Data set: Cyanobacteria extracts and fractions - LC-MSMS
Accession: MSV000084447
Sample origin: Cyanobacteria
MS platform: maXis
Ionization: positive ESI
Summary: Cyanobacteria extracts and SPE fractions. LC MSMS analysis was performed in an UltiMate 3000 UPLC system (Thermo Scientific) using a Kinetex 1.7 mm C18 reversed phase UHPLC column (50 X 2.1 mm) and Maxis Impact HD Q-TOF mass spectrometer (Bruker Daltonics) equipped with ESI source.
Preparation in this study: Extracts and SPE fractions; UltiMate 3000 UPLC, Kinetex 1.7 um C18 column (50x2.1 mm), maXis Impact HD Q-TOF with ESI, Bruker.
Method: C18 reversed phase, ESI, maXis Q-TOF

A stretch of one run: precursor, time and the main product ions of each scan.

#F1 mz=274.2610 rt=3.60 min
vs >50%: m/z 274.261
m 4-15%: m/z 88.047; 99.960; 106.058; 256.247
w <4%: m/z 70.032; 84.931; 102.062; 105.045; 135.980; 136.950; 154.963; 158.904; 188.952; 198.908; 230.228; 230.947; 258.257

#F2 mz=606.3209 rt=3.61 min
vs >50%: m/z 140.085; 150.070; 514.221
s 15-50%: m/z 168.082; 215.101; 308.120; 376.144; 455.680; 456.186; 465.199; 468.697; 505.222; 505.717; 513.217; 514.722; 548.235; 598.270
m 4-15%: m/z 391.194

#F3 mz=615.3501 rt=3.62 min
vs >50%: m/z 140.084; 150.069; 168.081
s 15-50%: m/z 334.167
m 4-15%: m/z 70.034; 141.088; 178.068; 186.094; 215.100; 223.128; 244.047; 251.127; 295.156; 325.148; 436.241; 522.793; 541.816; 598.335

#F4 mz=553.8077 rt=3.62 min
vs >50%: m/z 140.085; 150.069; 168.082; 306.135
s 15-50%: m/z 112.050; 136.088; 140.049; 181.115; 186.129; 227.989; 229.985; 251.123; 295.151; 334.164; 388.032; 419.224; 451.268; 531.288

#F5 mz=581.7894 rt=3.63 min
vs >50%: m/z 150.069; 489.232; 503.248; 503.749
s 15-50%: m/z 140.083; 142.100; 168.081; 170.098; 274.132; 488.221; 489.739; 492.213; 492.712; 504.252; 581.787
m 4-15%: m/z 170.076; 358.696; 417.205

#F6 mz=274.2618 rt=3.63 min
vs >50%: m/z 274.261
s 15-50%: m/z 256.249
m 4-15%: m/z 88.047; 106.059
w <4%: m/z 70.032; 84.932; 102.064; 117.971; 124.089; 194.917; 211.971; 230.233; 230.952; 257.257

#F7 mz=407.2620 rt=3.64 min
vs >50%: m/z 114.101; 188.035
s 15-50%: m/z 154.099; 170.097
m 4-15%: m/z 115.106; 131.065; 138.068; 176.087; 186.131; 189.035; 205.061; 215.129; 242.905; 250.928; 269.189; 270.924; 313.127; 313.167

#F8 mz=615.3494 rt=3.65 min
vs >50%: m/z 140.084; 150.069; 168.082
m 4-15%: m/z 70.033; 120.054; 141.087; 151.072; 169.084; 178.066; 223.128; 251.126; 325.142; 334.167; 436.244; 522.796; 523.296; 527.215; 541.811

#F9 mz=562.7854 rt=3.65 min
vs >50%: m/z 140.084; 150.069; 168.081
s 15-50%: m/z 215.101; 417.207
m 4-15%: m/z 136.088; 151.071; 153.115; 181.115; 186.097; 251.125; 295.155; 334.167; 352.177; 403.195; 422.219; 436.238; 437.243

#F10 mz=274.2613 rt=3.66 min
vs >50%: m/z 274.261
m 4-15%: m/z 70.033; 88.046; 99.959; 106.059; 256.251
w <4%: m/z 84.929; 154.961; 188.952; 229.981; 230.236; 231.237; 257.249

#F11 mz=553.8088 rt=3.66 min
vs >50%: m/z 140.084; 150.068; 168.082
s 15-50%: m/z 153.116; 169.086; 181.113; 186.093; 209.113; 251.124; 274.132; 334.165; 417.208; 436.241; 450.263; 451.257
m 4-15%: m/z 186.127; 227.987; 415.234

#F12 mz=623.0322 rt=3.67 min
vs >50%: m/z 540.004; 623.032
s 15-50%: m/z 393.964; 455.983; 475.991; 477.985; 558.015
m 4-15%: m/z 269.924; 289.932; 331.944; 351.952; 413.970; 415.966; 457.979; 541.006
w <4%: m/z 290.915; 333.940; 353.947

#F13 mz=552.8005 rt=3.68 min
vs >50%: m/z 140.084; 150.069; 168.082
s 15-50%: m/z 136.089; 181.114; 209.111; 251.126; 334.166; 417.206; 436.239; 450.258
m 4-15%: m/z 153.116; 186.131; 223.127; 274.128; 295.153; 418.212; 451.254

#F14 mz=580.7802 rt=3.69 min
vs >50%: m/z 488.225; 488.726
s 15-50%: m/z 150.069; 489.230; 580.779
m 4-15%: m/z 140.083; 168.081; 215.101; 274.130; 327.143; 350.145; 429.684; 438.689; 479.218; 479.721; 489.731; 490.222
w <4%: m/z 170.076

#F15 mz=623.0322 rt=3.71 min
vs >50%: m/z 540.004; 623.032
s 15-50%: m/z 393.963; 475.989; 477.986; 558.015
m 4-15%: m/z 289.931; 331.945; 351.951; 413.971; 415.966; 455.982; 457.979; 541.006
w <4%: m/z 353.948

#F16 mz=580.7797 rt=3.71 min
vs >50%: m/z 488.225; 488.726
s 15-50%: m/z 150.069; 489.227; 580.779
m 4-15%: m/z 140.084; 168.081; 274.132; 429.681; 430.185; 479.219; 489.729
w <4%: m/z 327.143; 334.167; 350.145; 438.689; 479.722; 497.729

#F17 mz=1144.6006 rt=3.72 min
vs >50%: m/z 1144.599
m 4-15%: m/z 580.779; 581.283; 959.491; 960.496
w <4%: m/z 140.084; 168.084; 420.185; 436.240; 488.228; 488.727; 581.784; 582.279; 961.495; 962.494; 1027.533; 1126.589; 1142.585

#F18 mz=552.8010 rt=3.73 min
vs >50%: m/z 140.084; 150.069; 168.081
s 15-50%: m/z 70.033; 136.088; 181.114; 209.111; 251.124; 334.166; 417.207; 436.238
m 4-15%: m/z 169.085; 186.093; 186.130; 223.127; 274.131; 295.153; 450.261

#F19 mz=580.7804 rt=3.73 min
vs >50%: m/z 488.225; 488.726
s 15-50%: m/z 150.069; 489.228; 580.780
m 4-15%: m/z 274.131; 429.683; 479.221; 479.720
w <4%: m/z 140.084; 168.082; 327.143; 350.146; 430.187; 438.690; 489.728; 491.235; 497.231

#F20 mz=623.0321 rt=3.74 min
vs >50%: m/z 540.004; 623.032
s 15-50%: m/z 393.964; 455.982; 475.989; 477.985; 558.015
m 4-15%: m/z 289.931; 331.944; 351.951; 353.947; 413.971; 415.966; 457.978; 541.007

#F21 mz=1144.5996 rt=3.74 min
vs >50%: m/z 1144.599
m 4-15%: m/z 580.780; 581.284; 959.495; 960.495
w <4%: m/z 168.081; 386.201; 488.223; 488.725; 581.782; 582.289; 626.322; 941.487; 961.498; 962.502; 1126.584; 1127.598

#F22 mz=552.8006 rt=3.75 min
vs >50%: m/z 140.084; 150.069; 168.081
s 15-50%: m/z 136.089; 181.114; 186.130; 209.111; 251.124; 334.165; 417.208; 436.238
m 4-15%: m/z 70.033; 153.117; 169.084; 274.131; 418.210; 435.217; 450.259

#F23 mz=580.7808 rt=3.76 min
vs >50%: m/z 488.225; 488.727
s 15-50%: m/z 150.069; 489.228; 580.781
m 4-15%: m/z 140.083; 274.131; 327.144; 350.147; 429.683; 430.186; 479.220; 489.731
w <4%: m/z 168.081; 438.687; 479.722; 491.232; 497.232

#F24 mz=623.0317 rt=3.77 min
vs >50%: m/z 540.005; 623.031
s 15-50%: m/z 393.964; 475.990; 477.986; 558.014
m 4-15%: m/z 331.943; 351.951; 413.971; 415.966; 455.984; 457.979; 541.006
w <4%: m/z 289.932; 353.946; 373.958; 559.019

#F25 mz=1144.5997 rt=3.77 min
vs >50%: m/z 1144.599
s 15-50%: m/z 959.489
m 4-15%: m/z 960.504
w <4%: m/z 140.086; 168.079; 436.237; 437.246; 488.221; 488.730; 580.774; 581.288; 581.766; 588.305; 961.500; 962.482; 1027.533; 1126.588; 1127.592

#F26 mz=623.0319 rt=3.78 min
vs >50%: m/z 540.004; 623.032
s 15-50%: m/z 393.963; 455.983; 475.990; 477.986; 558.015
m 4-15%: m/z 289.932; 331.944; 351.952; 413.971; 415.967; 457.979; 541.007
w <4%: m/z 269.924; 290.916; 329.948; 353.947

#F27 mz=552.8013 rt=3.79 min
vs >50%: m/z 140.084; 150.069; 168.082
s 15-50%: m/z 181.114; 251.124; 334.169; 417.207; 436.238
m 4-15%: m/z 70.034; 136.088; 141.086; 186.095; 186.129; 209.113; 274.130; 295.154; 418.211; 437.238

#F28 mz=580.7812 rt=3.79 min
vs >50%: m/z 488.226; 488.727
s 15-50%: m/z 150.069; 489.230; 580.782
m 4-15%: m/z 140.085; 168.082; 251.125; 274.132; 327.141; 334.163; 341.141; 350.145; 417.211; 429.685; 438.687; 479.218; 479.723

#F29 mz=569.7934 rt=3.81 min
vs >50%: m/z 140.084; 150.069; 168.081
s 15-50%: m/z 170.076; 186.092; 215.101; 243.097; 251.125; 334.167; 417.206; 436.239
m 4-15%: m/z 120.057; 141.088; 187.104; 220.115; 250.107; 352.178; 435.218

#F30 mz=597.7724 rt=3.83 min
vs >50%: m/z 505.218; 505.719
s 15-50%: m/z 150.070; 597.773
m 4-15%: m/z 140.083; 151.070; 168.082; 223.130; 308.116; 344.136; 358.133; 446.677; 447.181; 496.217; 496.715; 506.222; 539.232; 575.212

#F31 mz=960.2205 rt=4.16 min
vs >50%: m/z 644.012
s 15-50%: m/z 339.184; 341.199
m 4-15%: m/z 154.907; 299.046; 337.168; 339.286; 340.188; 342.205; 343.175; 343.213; 357.197; 385.471; 645.014

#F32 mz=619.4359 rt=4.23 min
vs >50%: m/z 540.004
s 15-50%: m/z 393.963; 455.983; 475.990; 477.985; 558.016
m 4-15%: m/z 289.933; 331.945; 351.950; 395.961; 413.970; 415.965; 478.982; 541.007
w <4%: m/z 125.966; 329.947; 373.956; 457.980

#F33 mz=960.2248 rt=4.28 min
vs >50%: m/z 644.009
s 15-50%: m/z 339.185; 340.190; 341.200; 645.017
m 4-15%: m/z 342.207; 357.196; 600.928; 622.035

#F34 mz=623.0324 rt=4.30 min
vs >50%: m/z 540.004; 623.032
s 15-50%: m/z 475.989; 477.986; 558.015
m 4-15%: m/z 289.930; 331.944; 351.951; 393.963; 413.971; 415.967; 455.983; 457.979; 541.006

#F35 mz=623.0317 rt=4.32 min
vs >50%: m/z 540.004; 623.032
s 15-50%: m/z 393.964; 455.983; 475.990; 477.985; 558.016
m 4-15%: m/z 289.930; 290.915; 331.944; 351.951; 413.970; 415.967; 457.978; 541.008
w <4%: m/z 269.924; 478.987

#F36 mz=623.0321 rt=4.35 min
vs >50%: m/z 540.004; 623.032
s 15-50%: m/z 393.963; 455.982; 475.990; 477.985; 558.014
m 4-15%: m/z 289.931; 331.944; 351.951; 413.971; 415.966; 457.979; 541.006
w <4%: m/z 269.923; 353.947; 395.961; 478.982

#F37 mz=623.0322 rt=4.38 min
vs >50%: m/z 540.004; 623.032
s 15-50%: m/z 393.964; 455.982; 475.990; 477.986; 558.016
m 4-15%: m/z 289.931; 291.926; 331.944; 333.939; 351.951; 413.972; 415.966; 457.979; 541.006
w <4%: m/z 269.924; 373.957

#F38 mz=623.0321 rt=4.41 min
vs >50%: m/z 540.004; 623.032
s 15-50%: m/z 393.964; 455.984; 475.990; 477.986; 558.016
m 4-15%: m/z 289.931; 331.945; 351.950; 413.970; 415.967; 457.979; 541.006
w <4%: m/z 353.948

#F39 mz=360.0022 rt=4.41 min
vs >50%: m/z 145.076; 171.094; 188.899; 224.921; 284.867; 331.182; 357.197; 358.197
s 15-50%: m/z 159.097

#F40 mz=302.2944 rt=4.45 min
vs >50%: m/z 302.294
s 15-50%: m/z 284.283
m 4-15%: m/z 119.059; 130.980; 145.079; 147.094; 168.996; 175.132; 183.094; 187.126
w <4%: m/z 81.040; 95.056; 106.058; 107.061; 165.074; 186.114; 234.912; 258.267

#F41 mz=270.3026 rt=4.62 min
vs >50%: m/z 270.302
s 15-50%: m/z 186.203
w <4%: m/z 84.931; 85.072; 97.965; 102.098; 105.040; 129.043; 136.950; 145.079; 154.911; 154.979; 158.090; 171.096; 174.884; 184.187; 187.206; 188.906

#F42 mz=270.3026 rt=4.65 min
vs >50%: m/z 270.302
s 15-50%: m/z 186.203
m 4-15%: m/z 187.205
w <4%: m/z 102.101; 136.952; 184.187

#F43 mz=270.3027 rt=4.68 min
vs >50%: m/z 270.302
s 15-50%: m/z 186.202
w <4%: m/z 102.100; 117.971; 119.061; 130.979; 132.908; 133.989; 148.989; 154.963; 184.188; 187.206

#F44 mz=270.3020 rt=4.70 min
vs >50%: m/z 270.303
s 15-50%: m/z 186.202
w <4%: m/z 97.964; 102.101; 116.957; 119.060; 130.974; 136.952; 144.909; 151.088; 160.903; 184.187; 187.209; 224.927

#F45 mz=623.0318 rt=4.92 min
vs >50%: m/z 540.004; 623.032
s 15-50%: m/z 393.963; 455.983; 475.990; 477.985; 558.016
m 4-15%: m/z 289.932; 331.943; 351.952; 413.971; 415.967; 457.979; 541.008
w <4%: m/z 373.958

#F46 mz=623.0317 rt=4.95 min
vs >50%: m/z 540.004; 623.032
s 15-50%: m/z 393.964; 455.983; 475.989; 477.985; 558.015
m 4-15%: m/z 269.924; 289.931; 331.943; 351.951; 353.948; 413.970; 415.965; 457.977; 541.007
w <4%: m/z 290.916; 559.019

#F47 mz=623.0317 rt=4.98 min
vs >50%: m/z 540.004; 623.032
s 15-50%: m/z 393.963; 475.989; 477.986; 558.015
m 4-15%: m/z 289.930; 331.943; 351.951; 373.955; 413.971; 415.967; 455.983; 457.978; 541.006
w <4%: m/z 269.924; 353.947; 478.984

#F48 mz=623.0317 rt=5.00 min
vs >50%: m/z 540.004; 623.032
s 15-50%: m/z 393.964; 455.983; 475.990; 477.986; 558.016
m 4-15%: m/z 289.932; 331.945; 351.951; 353.947; 395.960; 413.971; 415.967; 457.978; 541.009
w <4%: m/z 373.956; 559.020

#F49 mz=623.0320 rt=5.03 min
vs >50%: m/z 540.004; 623.031
s 15-50%: m/z 393.964; 455.983; 475.990; 477.987; 558.015
m 4-15%: m/z 269.924; 289.933; 329.947; 331.943; 351.952; 353.947; 413.971; 415.966; 457.978; 541.007
w <4%: m/z 290.916

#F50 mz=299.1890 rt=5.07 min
vs >50%: m/z 186.201
s 15-50%: m/z 130.975; 133.079; 134.900; 161.072; 187.206; 214.902; 253.182
m 4-15%: m/z 71.054; 112.964; 121.077; 135.094; 140.892; 151.050; 168.072; 282.275

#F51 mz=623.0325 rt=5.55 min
vs >50%: m/z 540.004; 623.032
s 15-50%: m/z 393.964; 475.990; 477.986; 558.016
m 4-15%: m/z 289.932; 331.944; 351.951; 413.971; 415.967; 455.984; 457.980; 541.007
w <4%: m/z 290.916; 353.947; 478.983; 559.019

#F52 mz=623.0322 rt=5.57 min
vs >50%: m/z 540.004; 623.032
s 15-50%: m/z 393.964; 455.982; 475.990; 477.986; 558.015
m 4-15%: m/z 289.931; 290.916; 331.945; 351.952; 353.948; 373.958; 413.970; 415.966; 457.980; 541.006

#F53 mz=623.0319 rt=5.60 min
vs >50%: m/z 540.004; 623.032
s 15-50%: m/z 393.964; 455.984; 475.989; 477.986; 558.015
m 4-15%: m/z 289.931; 331.945; 351.951; 353.947; 413.970; 415.966; 457.979; 541.007
w <4%: m/z 269.924; 333.941; 373.957

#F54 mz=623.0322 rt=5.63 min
vs >50%: m/z 540.005; 623.032
s 15-50%: m/z 393.964; 455.983; 475.990; 477.985; 558.015
m 4-15%: m/z 289.932; 331.944; 351.951; 413.971; 415.966; 457.980; 478.981; 541.008
w <4%: m/z 329.949; 353.947

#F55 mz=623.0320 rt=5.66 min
vs >50%: m/z 540.004; 623.032
s 15-50%: m/z 393.964; 475.989; 477.985; 558.016
m 4-15%: m/z 289.930; 331.945; 351.951; 395.958; 413.972; 415.966; 455.983; 457.979; 541.007
w <4%: m/z 353.947; 478.986

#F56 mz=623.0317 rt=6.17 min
vs >50%: m/z 540.004; 623.032
s 15-50%: m/z 393.964; 455.983; 475.989; 477.985; 558.015
m 4-15%: m/z 269.926; 289.931; 331.945; 351.952; 413.971; 415.966; 457.978; 541.008
w <4%: m/z 373.957; 478.984

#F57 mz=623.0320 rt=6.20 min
vs >50%: m/z 540.004; 623.032
s 15-50%: m/z 393.964; 455.983; 475.990; 477.985; 558.016
m 4-15%: m/z 289.931; 331.945; 351.952; 353.947; 413.971; 415.967; 457.979; 541.008
w <4%: m/z 269.925

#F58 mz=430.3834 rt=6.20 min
vs >50%: m/z 311.284
s 15-50%: m/z 312.290
m 4-15%: m/z 90.949; 158.945; 369.283; 430.381
w <4%: m/z 254.066; 313.292

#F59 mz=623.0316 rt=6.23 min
vs >50%: m/z 540.004; 623.031
s 15-50%: m/z 393.964; 475.989; 477.985; 558.015
m 4-15%: m/z 269.924; 289.932; 331.944; 351.951; 353.947; 413.970; 415.967; 455.982; 457.978; 541.006
w <4%: m/z 478.980

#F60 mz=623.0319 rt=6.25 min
vs >50%: m/z 540.004; 623.032
s 15-50%: m/z 393.964; 455.982; 475.989; 477.986; 558.015
m 4-15%: m/z 289.931; 331.945; 351.951; 413.971; 415.967; 457.979; 541.007
w <4%: m/z 291.927; 395.961; 478.985

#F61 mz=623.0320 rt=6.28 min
vs >50%: m/z 540.004; 623.032
s 15-50%: m/z 393.964; 455.982; 475.990; 477.985; 558.016
m 4-15%: m/z 289.931; 331.943; 351.951; 353.947; 373.956; 413.971; 415.967; 457.979; 541.007
w <4%: m/z 291.926; 478.984

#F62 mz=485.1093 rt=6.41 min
vs >50%: m/z 485.108
w <4%: m/z 90.948

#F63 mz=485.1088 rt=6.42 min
vs >50%: m/z 485.110
w <4%: m/z 80.917; 205.185; 295.142; 300.866

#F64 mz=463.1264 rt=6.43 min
vs >50%: m/z 223.047; 225.027; 299.051
s 15-50%: m/z 207.015; 224.048; 226.029; 281.038; 300.051
m 4-15%: m/z 149.022; 167.034; 227.026; 266.986; 282.039; 283.026; 284.999; 297.070; 301.048; 355.062

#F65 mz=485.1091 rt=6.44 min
vs >50%: m/z 485.109
w <4%: m/z 128.928

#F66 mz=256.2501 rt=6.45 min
vs >50%: m/z 256.250
m 4-15%: m/z 88.047; 102.063; 116.972; 135.060
w <4%: m/z 158.911

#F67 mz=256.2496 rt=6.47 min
vs >50%: m/z 256.251
m 4-15%: m/z 88.047; 102.065; 115.978; 130.097; 140.892; 148.992; 185.071; 212.218

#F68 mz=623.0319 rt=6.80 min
vs >50%: m/z 540.003; 623.032
s 15-50%: m/z 393.964; 475.990; 477.986; 558.015
m 4-15%: m/z 269.924; 289.929; 331.945; 351.952; 413.970; 415.967; 455.983; 457.978; 541.006
w <4%: m/z 478.981

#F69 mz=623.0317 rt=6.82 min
vs >50%: m/z 540.004; 623.031
s 15-50%: m/z 393.964; 455.983; 475.990; 477.985; 558.015
m 4-15%: m/z 289.932; 331.944; 351.951; 353.947; 413.971; 415.967; 541.007
w <4%: m/z 287.935; 395.960; 457.979; 478.987

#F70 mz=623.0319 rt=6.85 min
vs >50%: m/z 540.004; 623.032
s 15-50%: m/z 393.964; 455.983; 475.990; 477.986; 558.015
m 4-15%: m/z 289.931; 331.943; 351.952; 413.972; 415.967; 457.979; 541.009
w <4%: m/z 269.925; 291.928; 478.985; 559.018

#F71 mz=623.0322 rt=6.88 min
vs >50%: m/z 540.004; 623.032
s 15-50%: m/z 393.964; 455.983; 475.990; 477.986; 558.014
m 4-15%: m/z 289.932; 331.945; 351.953; 413.971; 415.967; 457.979; 541.006
w <4%: m/z 290.914; 353.946

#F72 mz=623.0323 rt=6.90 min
vs >50%: m/z 540.004; 623.031
s 15-50%: m/z 393.964; 455.982; 475.990; 477.986; 558.014
m 4-15%: m/z 269.922; 289.932; 331.944; 351.950; 373.957; 395.959; 413.971; 415.966; 457.978; 541.007

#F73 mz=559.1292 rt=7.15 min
vs >50%: m/z 559.130
w <4%: m/z 90.948; 158.942; 288.904

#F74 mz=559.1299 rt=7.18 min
vs >50%: m/z 559.129
w <4%: m/z 301.047; 357.057
